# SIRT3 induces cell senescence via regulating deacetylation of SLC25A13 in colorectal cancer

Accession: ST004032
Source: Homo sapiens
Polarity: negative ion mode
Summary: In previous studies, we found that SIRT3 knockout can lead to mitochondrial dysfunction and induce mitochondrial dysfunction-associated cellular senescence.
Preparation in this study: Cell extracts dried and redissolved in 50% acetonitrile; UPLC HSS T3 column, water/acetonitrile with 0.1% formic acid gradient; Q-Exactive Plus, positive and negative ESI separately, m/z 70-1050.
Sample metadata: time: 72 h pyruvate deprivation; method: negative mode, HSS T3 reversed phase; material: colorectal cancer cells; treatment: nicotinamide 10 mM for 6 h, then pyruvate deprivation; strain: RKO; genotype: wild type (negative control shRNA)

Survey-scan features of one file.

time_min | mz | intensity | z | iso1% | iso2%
8.14 | 306.075 | 1.9e6 | 1 | 23 | -
8.14 | 483.219 | 1.8e6 | - | - | -
8.14 | 848.265 | 1.7e6 | - | - | -
8.14 | 352.088 | 1.7e6 | - | - | -
8.14 | 376.065 | 1.7e6 | - | - | -
8.14 | 396.052 | 1.7e6 | - | - | -
8.14 | 337.043 | 1.7e6 | 1 | 19 | -
8.14 | 743.184 | 1.6e6 | 1 | 27 | -
8.14 | 283.080 | 1.6e6 | - | - | -
8.14 | 534.168 | 1.5e6 | - | - | -
8.14 | 664.115 | 1.5e6 | 1 | 21 | -
8.14 | 446.095 | 1.5e6 | - | - | -
8.14 | 505.153 | 1.5e6 | - | - | -
8.14 | 613.158 | 1.4e6 | - | - | -
8.14 | 628.169 | 1.4e6 | - | - | -
8.14 | 328.114 | 1.4e6 | 1 | 16 | -
8.14 | 490.142 | 1.4e6 | - | - | -
8.14 | 313.078 | 1.2e6 | - | - | -
8.14 | 773.194 | 1.1e6 | - | - | -
8.14 | 178.072 | 1.1e6 | - | - | -
8.14 | 279.083 | 1.0e6 | - | - | -
8.14 | 476.091 | 1.0e6 | - | - | -
8.14 | 566.157 | 1.0e6 | - | - | -
8.14 | 474.172 | 1.0e6 | - | - | -
8.14 | 362.049 | 9.9e5 | - | - | -
8.14 | 191.018 | 9.5e5 | - | - | -
8.14 | 436.101 | 9.3e5 | - | - | -
8.14 | 271.067 | 8.9e5 | - | - | -
8.14 | 544.188 | 7.8e5 | - | - | -
8.14 | 380.060 | 7.6e5 | - | - | -
8.14 | 329.066 | 7.3e5 | - | - | -
8.14 | 321.048 | 7.3e5 | - | - | -
8.14 | 470.223 | 7.1e5 | - | - | -
8.14 | 586.173 | 6.8e5 | - | - | -
8.14 | 572.146 | 6.4e5 | - | - | -
8.14 | 467.089 | 6.1e5 | - | - | -
8.14 | 243.061 | 6.1e5 | - | - | -
8.14 | 784.210 | 5.9e5 | - | - | -
8.14 | 298.077 | 5.9e5 | - | - | -
8.14 | 497.100 | 5.8e5 | - | - | -
